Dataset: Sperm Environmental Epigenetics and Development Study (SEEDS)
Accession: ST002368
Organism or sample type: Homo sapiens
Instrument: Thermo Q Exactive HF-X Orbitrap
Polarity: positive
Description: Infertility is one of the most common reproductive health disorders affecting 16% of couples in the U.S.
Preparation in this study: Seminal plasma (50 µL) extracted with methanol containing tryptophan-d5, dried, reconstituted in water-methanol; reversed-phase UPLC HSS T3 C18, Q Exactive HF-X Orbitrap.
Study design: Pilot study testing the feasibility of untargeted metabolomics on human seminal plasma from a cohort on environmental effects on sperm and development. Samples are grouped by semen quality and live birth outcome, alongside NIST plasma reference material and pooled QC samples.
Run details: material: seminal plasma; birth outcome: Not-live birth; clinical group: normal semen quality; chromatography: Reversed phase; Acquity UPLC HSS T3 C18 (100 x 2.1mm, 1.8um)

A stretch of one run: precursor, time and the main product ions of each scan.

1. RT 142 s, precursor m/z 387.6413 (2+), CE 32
387.6421:26 378.6299:15 338.1555:15 337.1502:16 241.0807:18 147.0766:100 130.0499:50 129.1026:39 110.0715:15 102.0549:16 101.0709:16 84.0809:18 84.0446:49 72.0807:16

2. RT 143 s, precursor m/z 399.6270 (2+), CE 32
391.1081:47 342.0948:100 328.1003:43 293.5862:72 270.0190:52 254.1239:84 196.0599:52 152.0713:70 147.0764:68 116.0709:76 110.0717:74 87.0555:52 84.0448:40 70.0653:79

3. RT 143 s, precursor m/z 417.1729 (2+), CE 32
417.1673:100 399.6328:18 350.1675:12 302.8110:14 295.6230:16 213.0965:20 156.0780:20 147.0760:58 130.0492:13 129.0655:14 110.0716:83 84.0813:14 84.0444:42 72.0808:26

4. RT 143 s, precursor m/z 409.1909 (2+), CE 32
405.6852:10 253.0936:5 237.1346:10 209.1399:18 164.1183:9 130.0501:6 129.1023:5 110.0714:100 101.0710:6 88.0394:10 87.0554:8 84.0807:7 84.0445:19 72.0809:15

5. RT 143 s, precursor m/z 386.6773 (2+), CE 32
373.1722:36 372.1887:16 355.1616:29 337.1505:47 262.1394:33 240.1343:33 239.1513:20 226.1236:17 147.0764:18 134.0445:19 129.1022:100 84.0807:41 84.0445:50 72.0808:55

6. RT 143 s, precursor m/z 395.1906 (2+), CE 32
390.1970:25 373.1718:44 372.1881:24 355.1609:45 337.1504:46 262.1396:39 240.1341:38 239.1508:24 134.0449:20 129.1025:100 102.0550:21 84.0810:29 84.0445:53 72.0809:52

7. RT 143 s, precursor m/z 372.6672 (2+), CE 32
630.2709:9 501.2402:30 386.2096:15 355.6422:21 326.1207:12 216.0977:20 199.0709:13 196.0619:10 116.0707:66 112.0877:11 102.0549:16 88.0394:27 87.0554:33 70.0653:100

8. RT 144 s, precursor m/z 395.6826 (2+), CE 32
390.1973:20 373.1718:45 372.1874:21 355.1612:50 337.1497:35 262.1391:44 240.1342:38 239.1505:22 134.0447:21 129.1024:100 102.0549:23 84.0809:32 84.0445:55 72.0809:61

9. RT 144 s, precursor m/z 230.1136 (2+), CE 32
304.1618:27 286.1508:33 221.1090:13 212.1025:21 175.1194:52 165.5920:22 157.0874:11 156.5871:90 128.0707:30 116.0709:15 110.0601:100 84.0445:39 82.0651:28 70.0652:13

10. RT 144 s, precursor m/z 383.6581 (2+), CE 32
744.3300:5 647.2714:3 386.2168:5 383.6581:100 381.1006:3 375.1447:5 355.1624:3 335.6325:3 335.1319:11 255.1089:3 116.0704:3 84.0444:3 72.0807:5 70.0653:7

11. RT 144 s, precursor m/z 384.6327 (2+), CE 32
376.1283:42 375.6287:100 367.1217:23 366.6222:43 336.1122:19 335.6327:17 327.6064:17 327.1013:21 254.1241:66 241.0601:18 224.0349:22 116.0703:18 87.0553:17 70.0652:50

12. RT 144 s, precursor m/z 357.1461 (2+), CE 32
599.2067:9 598.2284:10 501.2416:15 255.1083:8 195.0405:7 185.0558:22 167.0467:10 116.0707:57 112.0875:9 110.0715:21 88.0394:29 87.0555:8 70.0652:100 70.0289:17

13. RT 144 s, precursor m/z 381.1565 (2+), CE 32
502.1909:12 260.1250:18 244.0923:25 242.1159:11 227.0659:11 185.0920:11 163.0712:22 133.0608:35 110.0715:16 88.0395:19 84.0445:11 76.0390:10 70.0652:100 60.0445:16

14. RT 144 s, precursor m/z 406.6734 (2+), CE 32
772.3462:12 406.6732:89 398.1691:35 397.6682:100 355.1609:30 262.1419:12 240.1336:15 239.1505:14 129.1023:41 102.0550:36 101.0713:11 84.0807:15 84.0444:38 72.0808:27

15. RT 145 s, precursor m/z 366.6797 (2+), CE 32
546.2874:57 502.2472:28 258.1437:32 187.0713:54 159.0766:100 141.0659:84 129.1021:30 116.0707:65 102.0550:44 87.0554:54 84.0444:30 72.0806:31 70.0653:97 70.0289:29

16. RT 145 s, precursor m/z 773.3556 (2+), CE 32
1194.5209:5 773.3640:100 764.8452:3 764.3547:5 699.8321:5 666.7902:4 666.2907:12 352.1979:7 276.1555:6 225.0983:5 195.0877:6 187.1442:10 129.1025:5 110.0715:50

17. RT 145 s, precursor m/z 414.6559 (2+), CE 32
414.6556:89 406.1499:39 405.6507:100 396.6436:22 350.1333:42 348.1379:57 339.6297:24 339.1337:38 292.6202:38 284.1100:28 283.6153:44 226.1027:39 84.0810:26 84.0445:33

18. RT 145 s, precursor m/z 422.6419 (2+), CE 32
422.6422:58 414.1367:38 413.6362:100 405.1280:32 404.6311:72 362.1246:22 358.1211:22 347.1195:39 335.1190:26 129.1022:33 102.0553:31 84.0808:62 84.0445:54 70.0288:42

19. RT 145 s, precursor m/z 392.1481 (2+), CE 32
540.2020:100 383.6304:35 383.1352:38 382.6341:82 374.6256:29 317.0760:22 299.0655:34 276.5962:30 254.1247:61 244.0938:36 227.0653:22 133.0607:100 88.0394:81 70.0652:75

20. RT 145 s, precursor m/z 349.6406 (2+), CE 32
292.6217:42 284.1075:26 283.6152:20 249.0968:27 226.1004:23 221.1017:23 140.0344:24 136.0399:19 110.0715:100 88.0392:25 84.0806:22 84.0446:38 74.0599:23 70.0650:29

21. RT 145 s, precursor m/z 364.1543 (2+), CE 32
355.6424:7 355.1532:10 354.6570:13 320.6395:7 196.0600:8 129.1021:8 116.0706:45 112.0872:7 110.0720:8 88.0395:25 87.0553:11 84.0445:19 70.0652:100 70.0291:8

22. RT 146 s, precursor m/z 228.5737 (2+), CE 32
230.9987:17 213.9213:15 206.5642:14 206.0632:100 201.9225:27 197.5497:14 183.9124:79 182.1179:23 178.5597:12 169.5544:16 157.5535:15 142.0862:21 86.0969:13 84.0446:29

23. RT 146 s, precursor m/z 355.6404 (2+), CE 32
355.6403:5 337.1507:8 284.0869:11 256.0918:5 227.0671:6 226.1200:7 181.0606:10 129.1023:21 116.0706:11 110.0720:5 84.0445:18 72.0809:100 70.0652:25 55.0545:6

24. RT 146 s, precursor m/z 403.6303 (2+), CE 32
385.6106:22 377.1093:47 376.6124:100 368.1082:31 367.6102:82 358.6069:21 328.5887:24 129.1017:19 110.0712:44 88.0391:22 87.0557:27 84.0805:21 84.0443:41 70.0649:29

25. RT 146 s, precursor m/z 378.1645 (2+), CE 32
373.1719:52 355.1610:33 337.1503:31 240.1341:41 227.0661:11 226.1189:12 222.1239:11 181.0609:14 129.1023:100 110.0716:17 88.0395:11 84.0808:25 84.0445:45 72.0808:60

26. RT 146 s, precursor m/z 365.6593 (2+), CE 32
616.2601:11 501.2430:32 387.1673:13 386.2091:14 340.1212:8 272.1361:9 255.1088:13 185.0552:26 168.0312:12 116.0704:69 88.0396:30 87.0554:57 70.0653:100 70.0287:27

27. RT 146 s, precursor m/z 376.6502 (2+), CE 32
501.2335:7 423.6990:6 376.6499:53 225.0996:7 195.0870:11 167.0931:10 143.1178:20 129.1022:17 110.0715:100 102.0556:7 86.0962:20 84.0809:21 84.0445:33 60.0448:8

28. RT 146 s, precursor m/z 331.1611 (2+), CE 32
390.1967:18 373.1718:34 372.1865:19 262.1392:23 240.1338:30 239.1510:20 226.1188:44 173.0560:19 145.0607:21 134.0451:14 129.1022:100 84.0808:21 72.0808:67 70.0289:40

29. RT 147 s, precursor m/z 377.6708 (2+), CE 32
377.6698:20 373.1718:45 355.1611:36 337.1499:30 240.1340:39 226.1193:11 222.1238:10 181.0608:14 129.1024:100 110.0715:17 88.0396:10 84.0808:25 84.0445:37 72.0809:54

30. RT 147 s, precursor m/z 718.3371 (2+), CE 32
1199.5482:7 784.4093:6 718.3405:100 709.8254:5 709.3369:6 654.2910:5 652.2685:3 532.3197:5 352.1620:3 334.1511:3 237.1349:12 209.1398:24 164.1184:10 110.0715:42
